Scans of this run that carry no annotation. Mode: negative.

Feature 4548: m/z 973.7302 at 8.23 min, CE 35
'795.5596': 100
'281.2470': 69
'777.5550': 47
'794.5580': 35
'293.2103': 32
'657.6100': 29
'518.0061': 27
'239.8279': 25
'487.5893': 25
'206.8006': 25
'469.2864': 24
'387.2846': 23
'154.8947': 23
'133.9638': 17
'100.9338': 16
'103.0849': 15

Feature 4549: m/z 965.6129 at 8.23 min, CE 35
'112.9848': 100
'769.6199': 82
'503.5312': 34
'817.1075': 34
'680.4555': 34
'864.5317': 31
'580.6559': 29
'518.0251': 29
'160.1344': 29
'267.2338': 28
'628.4788': 27
'250.9287': 27
'287.7784': 26
'224.1456': 25
'184.9503': 25

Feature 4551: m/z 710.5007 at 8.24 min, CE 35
'100.9334': 100
'158.9749': 89
'115.9204': 86
'112.9855': 68
'132.9269': 46
'573.2734': 45
'262.2137': 44
'186.0768': 44
'113.0621': 42

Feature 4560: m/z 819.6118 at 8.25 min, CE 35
'769.6196': 100
'168.0421': 8
'641.3585': 6
'342.1540': 6
'304.1763': 5
'368.0361': 5
'385.8073': 5
'490.2241': 5
'352.2214': 5
'328.6679': 5
'252.2848': 5
'111.0811': 4
'96.8762': 2

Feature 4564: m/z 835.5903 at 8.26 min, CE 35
'699.5578': 100
'789.6106': 56
'151.1115': 8
'281.2461': 6
'444.3557': 5
'474.0886': 5
'534.3552': 5
'265.8210': 5
'125.0963': 4
'146.0894': 4
'117.9026': 4
'105.9455': 3
'104.9288': 3

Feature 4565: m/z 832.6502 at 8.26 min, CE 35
'772.5827': 100
'281.2468': 92
'283.2624': 33
'786.4434': 24
'255.2314': 9
'168.0419': 7
'654.3477': 7
'764.6048': 7
'309.2776': 6
'125.0964': 6
'112.9849': 5
'216.0600': 3
'319.2628': 3
'720.1533': 3
'526.3810': 3
'564.9994': 3
'260.8181': 3
'413.0255': 3
'446.9524': 3
'128.9245': 2
'173.1044': 2

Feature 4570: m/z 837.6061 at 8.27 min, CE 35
'701.5591': 100
'791.6104': 70
'699.5601': 20
'700.5578': 20
'716.0504': 17
'824.5151': 17
'677.5215': 16
'327.2647': 15
'215.9366': 14
'175.0768': 13
'209.2095': 13
'145.0375': 12
'178.9008': 12
'119.9119': 10

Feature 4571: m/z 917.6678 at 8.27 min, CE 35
'236.1501': 100
'372.8829': 96
'374.9947': 95
'297.7815': 86
'147.1772': 81
'181.1833': 79
'156.0708': 76
'104.1340': 55

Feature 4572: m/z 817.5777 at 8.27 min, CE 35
'817.5798': 100
'111.0808': 60
'281.2466': 50
'477.7922': 29
'466.1689': 28
'198.7874': 28
'629.3152': 27
'287.2675': 23
'150.1681': 19
'133.9181': 16
'123.9470': 15
'102.9990': 15
'98.8997': 13
'92.9486': 13

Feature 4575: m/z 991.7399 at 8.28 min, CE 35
'281.2470': 100
'293.2119': 32
'112.9849': 28
'447.4464': 28
'695.4178': 28
'295.2259': 26
'362.1090': 26
'234.8540': 25
'198.9356': 19
'103.8602': 16
'143.8111': 16
'98.9808': 14

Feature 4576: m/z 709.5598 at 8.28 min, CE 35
'112.9853': 100
'113.0244': 79
'667.3127': 49
'381.0713': 49
'143.9433': 47
'532.2993': 47
'280.7361': 46
'273.1207': 45
'150.9138': 45
'213.1999': 44
'328.7032': 44
'157.0366': 41

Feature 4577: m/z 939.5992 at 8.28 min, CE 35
'112.9848': 100
'743.6049': 69
'761.4230': 31
'180.9719': 21
'722.4897': 18
'563.9205': 16
'320.2923': 16
'294.1889': 15
'142.9571': 13
'144.0127': 12
'168.0422': 12
'110.0397': 11

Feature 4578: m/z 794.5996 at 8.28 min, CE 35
'744.6072': 100
'168.0418': 13
'769.8410': 10
'334.1807': 8
'341.1485': 8
'340.3825': 7
'205.0510': 7
'254.9571': 7
'407.4787': 7
'214.7675': 7
'381.8674': 7
'157.0623': 7
'209.1795': 7
'326.2214': 7
'104.9453': 5
'90.0098': 4

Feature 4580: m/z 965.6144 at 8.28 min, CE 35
'112.9849': 100
'769.6151': 71
'255.2314': 51
'295.2259': 34
'408.1154': 32
'776.9854': 29
'465.2535': 27
'372.1598': 27
'240.9488': 26
'197.9331': 26
'587.6292': 25
'139.9824': 23
'175.9453': 22
'129.9362': 21
'152.9803': 21
'129.0681': 17

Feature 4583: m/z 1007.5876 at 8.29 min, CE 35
'112.9849': 100
'692.7357': 35
'258.0695': 35
'684.3358': 34
'561.3334': 33
'314.0895': 32
'239.9132': 32
'286.8395': 31
'191.0309': 30
'171.0310': 29
'116.1009': 23
'113.8543': 21
'133.0287': 21
'99.1173': 15

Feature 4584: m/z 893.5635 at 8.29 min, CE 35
'893.5625': 100
'271.0483': 29
'583.3142': 28
'609.3265': 26
'243.0536': 14
'521.8054': 12
'878.6736': 12
'281.2479': 12
'835.1668': 11
'225.0637': 10
'222.0166': 9
'112.0226': 8
'104.0023': 6
'93.9597': 6

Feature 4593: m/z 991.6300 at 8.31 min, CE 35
'795.6349': 100
'112.9848': 89
'281.2469': 79
'180.9722': 28
'375.4643': 19
'295.2264': 19
'293.2117': 18
'354.9719': 17
'621.4333': 17
'164.9257': 16
'115.8787': 11
'128.8721': 11
'125.0598': 11

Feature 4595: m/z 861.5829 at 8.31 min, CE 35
'801.6441': 100
'368.4109': 31
'168.0424': 29
'102.9562': 27
'696.7049': 27
'401.9921': 26
'547.7471': 25
'449.7400': 25
'688.1182': 25
'789.6240': 25
'141.9893': 22
'160.0082': 22
'161.9729': 21
'181.0080': 21
'96.9595': 20
'93.9678': 12

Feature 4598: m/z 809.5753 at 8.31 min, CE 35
'763.6041': 100
'125.0964': 60
'281.2467': 37
'255.2313': 31
'499.3611': 25
'525.3765': 24
'187.0963': 16
'261.1326': 12
'243.1222': 5
'97.0652': 4
'123.0808': 3

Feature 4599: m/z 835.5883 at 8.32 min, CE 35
'789.6195': 100
'281.2467': 61
'125.0963': 50
'525.3769': 46
'699.5572': 33
'187.0962': 15
'261.1327': 7
'243.1218': 4
'627.5179': 3
'97.0652': 3
'775.5931': 2

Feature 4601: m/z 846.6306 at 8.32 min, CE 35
'796.6381': 100
'168.0417': 5
'575.3228': 4
'363.0634': 4
'553.8266': 4
'286.7523': 4
'140.1633': 3
'136.0124': 3
'796.5646': 3
'200.8566': 3

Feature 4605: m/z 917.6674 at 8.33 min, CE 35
'605.3977': 100
'858.1320': 97
'723.5656': 86
'250.8712': 85
'193.8834': 84
'381.3706': 83
'252.8539': 83
'706.9503': 80
'228.9531': 73
'141.0184': 67
'121.9978': 66

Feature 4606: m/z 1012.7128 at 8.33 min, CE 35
'968.7008': 100
'562.7454': 20
'790.0861': 17
'346.1720': 16
'507.3380': 16
'521.2250': 16
'209.8002': 15
'181.1862': 14
'280.2362': 14
'290.1164': 14
'123.8837': 11
'120.8591': 11

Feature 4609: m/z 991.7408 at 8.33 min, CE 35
'112.9848': 100
'795.6353': 80
'281.2469': 36
'180.9717': 19
'168.0421': 12
'293.2112': 8
'640.2292': 7
'243.8244': 6
'878.5944': 6
'366.0802': 6
'254.7416': 6
'346.8119': 6
'114.0646': 4
'110.0742': 4

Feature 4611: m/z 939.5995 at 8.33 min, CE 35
'112.9848': 100
'743.6040': 76
'795.6343': 67
'761.4203': 64
'180.9720': 28
'295.9547': 22
'562.6788': 21
'479.7593': 21
'571.1561': 21
'526.6210': 21
'295.9358': 21
'273.3188': 20
'194.8021': 19
'283.1941': 19
'211.9432': 19
'178.7862': 18
'329.1860': 18
'165.0957': 15
'112.9885': 14

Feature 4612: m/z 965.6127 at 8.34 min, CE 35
'255.2318': 100
'769.6235': 52
'112.9848': 49
'293.2105': 49
'803.5425': 37
'442.9174': 34
'246.9810': 32
'111.9828': 22
'97.1149': 21
'98.9530': 18

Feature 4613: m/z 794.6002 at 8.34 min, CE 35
'744.6083': 100
'253.8045': 16
'474.2521': 14
'453.1406': 13
'676.7759': 13
'512.1318': 13
'328.1945': 12
'435.5331': 12
'225.1996': 11
'193.9236': 10
'153.8854': 9
'116.1578': 9
'96.8628': 7
'89.9382': 7

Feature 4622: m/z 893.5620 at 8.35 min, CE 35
'893.5641': 100
'264.8343': 29
'224.7585': 27
'258.2038': 24
'510.8482': 23
'520.3389': 23
'245.8117': 22
'150.0336': 21
'123.8613': 20
'137.9082': 18
'95.0219': 12

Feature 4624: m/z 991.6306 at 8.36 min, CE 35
'112.9848': 100
'795.6354': 77
'281.2467': 62
'180.9717': 26
'293.2117': 20
'295.2251': 16
'464.1864': 12
'703.1274': 11
'344.8839': 10
'307.3048': 10
'123.9403': 10
'288.2844': 10
'943.2111': 10
'640.1781': 10
'206.0043': 10
'579.5449': 9
'129.9906': 8
'134.9025': 7
'116.0748': 6

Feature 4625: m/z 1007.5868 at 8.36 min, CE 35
'112.9849': 100
'281.2478': 83
'701.8170': 70
'388.7261': 68
'623.2266': 68
'274.0608': 65
'336.0889': 55
'263.9547': 55
'184.1992': 53
'153.9891': 44
'103.0789': 40
'103.0308': 33

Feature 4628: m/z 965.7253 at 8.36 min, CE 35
'112.9849': 100
'769.6191': 96
'255.2316': 80
'293.2106': 34
'295.2257': 31
'180.9720': 20
'872.3441': 18
'829.8777': 17
'278.3426': 16
'307.7603': 16
'493.0969': 16
'586.7339': 15
'186.0919': 14
'136.1114': 13
'180.0054': 12
'99.1250': 8

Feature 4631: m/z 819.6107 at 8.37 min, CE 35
'769.6190': 100
'168.0420': 15
'801.9144': 4
'567.5546': 4
'278.1694': 4
'345.2665': 4
'123.8619': 4
'255.2321': 4
'285.8849': 4
'261.9147': 4
'103.8817': 2
'104.0997': 2

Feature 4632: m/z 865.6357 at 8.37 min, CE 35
'819.5807': 100
'642.6417': 15
'282.8936': 13
'564.0981': 13
'552.5395': 12
'761.5060': 11
'490.0910': 11
'475.7617': 11
'136.1102': 8

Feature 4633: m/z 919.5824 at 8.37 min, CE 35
'741.6046': 100
'873.7010': 38
'919.5769': 33
'271.0487': 11
'158.9747': 6
'457.0074': 6
'601.3239': 6
'711.0659': 6
'337.7744': 5
'169.9077': 5
'180.0610': 5
'136.9150': 4
'152.8432': 4
'123.8841': 4
'100.9330': 4

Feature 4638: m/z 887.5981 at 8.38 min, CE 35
'102.9561': 100
'769.6184': 87
'732.2101': 72
'440.4695': 69
'414.2532': 68
'793.0440': 66
'396.4097': 66
'375.9276': 65
'769.0905': 63
'281.2479': 62
'261.7262': 56
'320.7118': 55
'190.8094': 54
'123.8621': 40

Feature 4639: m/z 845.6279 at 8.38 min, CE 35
'796.6387': 100
'168.0420': 19
'481.8089': 6
'270.7657': 6
'808.3218': 6
'307.1430': 5
'152.9075': 5

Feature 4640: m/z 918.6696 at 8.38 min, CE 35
'115.0757': 100
'453.3350': 61
'265.9352': 58
'281.2468': 56
'330.8454': 52
'426.3971': 51
'344.2046': 50
'125.0966': 47
'247.8858': 47
'186.0333': 46
'195.2054': 44
'133.0344': 42
'123.9161': 39
'139.9906': 39
'101.8504': 36
'99.0403': 31

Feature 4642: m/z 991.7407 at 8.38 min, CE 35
'795.6348': 100
'281.2469': 97
'112.9848': 79
'293.2105': 36
'295.2259': 30
'180.9716': 26
'297.2426': 15
'434.0392': 14
'440.9265': 13
'530.5936': 13
'453.8398': 12
'168.0424': 11
'158.0119': 10

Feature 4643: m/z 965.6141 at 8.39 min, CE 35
'112.9849': 100
'769.6187': 96
'255.2310': 65
'180.9722': 35
'874.2029': 21
'757.1692': 18
'243.0496': 16
'279.8394': 16
'233.9833': 15
'201.9059': 13
'119.0355': 9
'109.9681': 8

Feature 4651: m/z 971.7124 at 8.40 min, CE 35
'281.2474': 100
'937.3480': 63
'600.3508': 60
'795.7911': 59
'845.6192': 58
'205.0099': 53
'738.4410': 52
'316.0323': 52
'167.1954': 44
'182.8553': 44
'145.1086': 43
'307.2349': 42
'209.0835': 41
'109.0183': 36

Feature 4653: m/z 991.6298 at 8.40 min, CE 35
'112.9848': 100
'281.2467': 96
'795.6368': 72
'293.2109': 44
'295.2259': 33
'827.4152': 28
'564.9330': 25
'547.1758': 21
'245.7534': 17
'188.1487': 15
'114.0783': 14
'143.1071': 14
'107.8942': 11

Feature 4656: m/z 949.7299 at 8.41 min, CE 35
'553.6815': 100
'386.3061': 93
'663.0611': 82
'351.9906': 79
'421.4014': 78
'258.7895': 71
'315.1665': 68
'155.0188': 67
'137.8221': 57

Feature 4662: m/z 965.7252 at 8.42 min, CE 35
'112.9848': 100
'255.2316': 56
'769.6194': 52
'180.9718': 26
'297.2426': 21
'281.2470': 20
'904.0594': 19
'272.9331': 16
'610.2679': 15
'121.9010': 10
'115.9702': 9
'108.8517': 7

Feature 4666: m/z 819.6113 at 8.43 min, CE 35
'769.6194': 100
'410.6765': 7
'364.6590': 7
'444.0400': 7
'206.1465': 6
'573.5388': 6
'476.0597': 6
'573.5908': 6
'170.9912': 6
'284.0814': 6
'496.3123': 6
'148.8922': 5
'171.9474': 5
'116.1291': 5
'159.9895': 4
'123.8413': 4
'121.1461': 4
'100.8514': 4

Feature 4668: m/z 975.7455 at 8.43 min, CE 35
'797.5611': 100
'910.0607': 87
'348.8592': 86
'839.0526': 81
'475.7394': 80
'253.8897': 78
'323.2653': 73
'305.0842': 72
'227.2423': 68
'125.9135': 64
'134.1310': 59
'111.9223': 48

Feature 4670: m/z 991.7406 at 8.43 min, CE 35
'281.2466': 100
'112.9848': 68
'795.6361': 52
'295.2259': 33
'293.2112': 22
'566.4563': 22
'977.4100': 20
'500.7083': 19
'279.2313': 18
'923.5690': 18
'376.0888': 17
'322.7046': 17
'324.7204': 17
'340.4100': 15
'171.2123': 14
'138.1048': 12
'122.0718': 11
'102.8751': 11
'112.9886': 10
'108.8443': 10

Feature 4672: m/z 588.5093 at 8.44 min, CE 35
'112.9851': 100
'551.1425': 62
'376.7933': 58
'120.1342': 57
'273.2259': 57
'311.6723': 55
'401.8685': 54
'150.0597': 51

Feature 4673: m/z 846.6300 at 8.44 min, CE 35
'796.6382': 100
'846.6306': 16
'665.3279': 16
'251.0705': 15
'498.8871': 15
'336.3219': 15
'196.9896': 14
'796.2535': 13
'604.1695': 13
'332.0116': 13
'182.0418': 13
'158.9744': 12
'191.0901': 11
'113.9697': 9
'115.9792': 9
'92.8917': 8

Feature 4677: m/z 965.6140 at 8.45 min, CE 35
'255.2315': 100
'112.9849': 61
'860.4657': 37
'279.2308': 31
'463.3157': 31
'297.2415': 31
'281.2478': 30
'502.1630': 30
'265.8366': 28
'209.9481': 24
'128.8971': 20
'126.9901': 19
'106.0914': 17

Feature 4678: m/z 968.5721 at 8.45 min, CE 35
'408.7114': 100
'287.7637': 96
'704.0388': 95
'313.3163': 94
'321.7971': 92
'944.4076': 91
'425.6693': 90
'580.6254': 87
'157.9391': 85
'207.1584': 81
'282.1734': 80
'183.0051': 72
'115.0114': 70
'107.0431': 61
'101.0550': 52

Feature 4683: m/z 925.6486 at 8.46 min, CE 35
'857.6084': 100
'281.2470': 34
'112.9849': 28
'125.0962': 21
'525.3772': 19
'738.4608': 12
'305.3368': 11
'286.7000': 10
'262.9382': 10
'248.8860': 9
'170.9071': 8
'129.8812': 7
'134.9642': 7
'116.0580': 6

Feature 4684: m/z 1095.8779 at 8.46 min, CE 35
'893.5669': 100
'765.6088': 59
'228.8686': 55
'683.9140': 53
'674.1440': 52
'298.3156': 50
'260.8427': 45
'146.9605': 40
'130.0914': 35

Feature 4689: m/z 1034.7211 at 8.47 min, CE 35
'989.7264': 100
'112.9849': 49
'618.6182': 47
'421.7738': 43
'633.1924': 40
'368.8341': 39
'177.0512': 36
'338.7581': 35
'253.0573': 34
'204.0169': 30
'119.0374': 20

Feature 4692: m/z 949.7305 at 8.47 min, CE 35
'744.0995': 100
'452.0309': 99
'570.0598': 89
'758.8963': 83
'355.0557': 82
'414.3949': 81
'252.2296': 80
'152.8026': 65
'106.1421': 63
'110.1445': 60
'138.8583': 55
'103.9177': 50
'121.1158': 50

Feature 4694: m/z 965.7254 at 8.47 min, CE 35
'255.2318': 100
'281.2477': 82
'279.2306': 75
'769.6208': 70
'112.9848': 58
'670.7734': 45
'280.2086': 39
'145.1392': 36
'210.0179': 36
'151.8648': 34
'189.8821': 33
'114.8454': 29

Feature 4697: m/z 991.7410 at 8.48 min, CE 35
'281.2470': 100
'112.9848': 55
'295.2258': 29
'293.2099': 29
'279.2308': 22
'386.9032': 18
'751.6995': 18
'397.0659': 16
'905.3938': 16
'251.7988': 16
'933.8543': 16
'123.9073': 16
'176.8366': 15
'153.1182': 15
'138.8875': 14
'235.8978': 14
'105.9935': 12

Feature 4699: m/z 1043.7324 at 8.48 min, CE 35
'626.5873': 100
'973.4705': 99
'957.7908': 98
'139.1224': 98
'334.9871': 96
'467.7197': 95
'270.8084': 91
'281.2466': 90
'217.2448': 84
'112.9850': 67

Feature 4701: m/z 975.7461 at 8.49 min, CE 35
'281.2477': 100
'439.6796': 66
'695.4113': 65
'508.0412': 64
'225.8516': 64
'402.0176': 60
'289.7804': 56
'496.5259': 55
'610.8369': 54
'418.7621': 53
'134.9116': 46
'177.0293': 41
'139.9437': 41
'142.8986': 39
'108.8780': 32

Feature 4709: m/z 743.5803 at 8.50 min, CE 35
'697.3820': 100
'106.0898': 25
'323.3300': 23
'240.7433': 21
'129.1602': 17
'102.0724': 16
'128.0608': 16
'104.0925': 13

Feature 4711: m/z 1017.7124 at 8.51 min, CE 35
'812.7780': 100
'112.9849': 93
'971.7293': 90
'790.1208': 85
'296.7326': 80
'281.2468': 80
'190.8152': 78
'535.3067': 77
'280.2900': 76
'415.4193': 76
'167.9384': 63
'136.1379': 61
'140.1836': 52
'104.9513': 43

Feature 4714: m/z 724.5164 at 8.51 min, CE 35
'158.9757': 100
'100.9337': 77
'678.6023': 19
'573.0774': 18
'213.2165': 17
'632.3727': 17
'115.9205': 16
'193.8007': 15
'354.3930': 15
'389.9724': 15
'270.9855': 15
'147.0891': 14
'106.1220': 14
'89.1229': 14
'87.9126': 14

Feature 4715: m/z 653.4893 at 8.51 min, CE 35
'607.5768': 100
'341.3163': 17
'369.3463': 13
'156.1244': 13
'171.9360': 13
'255.2323': 13
'294.9586': 11
'323.3055': 11
'146.9676': 11
'326.9728': 11
'227.2112': 11
'222.7662': 11
'195.0918': 10
'235.1261': 10
'448.2758': 10
'162.0311': 10
'218.9739': 10
'83.0854': 10

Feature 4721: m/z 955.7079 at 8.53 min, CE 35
'911.6453': 100
'779.5485': 68
'842.9365': 41
'821.5884': 38
'538.9814': 35
'261.8393': 30
'209.8075': 30
'280.7986': 29
'195.9755': 27
'132.9146': 25
'144.1822': 24
'153.8414': 22
'123.9136': 22
'126.0234': 21
'126.0060': 20
'106.1173': 20
'102.1240': 18
'108.0953': 18

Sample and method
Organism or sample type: Homo sapiens
Instrument: Obitrap ID-X Tribrid
Run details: material: tibial bone; time: 2-10 days (fresh, pre-placement); method: HILIC, negative ESI, metabolomics; clinical group: deceased body donor; decomposition stage: Fresh
Project: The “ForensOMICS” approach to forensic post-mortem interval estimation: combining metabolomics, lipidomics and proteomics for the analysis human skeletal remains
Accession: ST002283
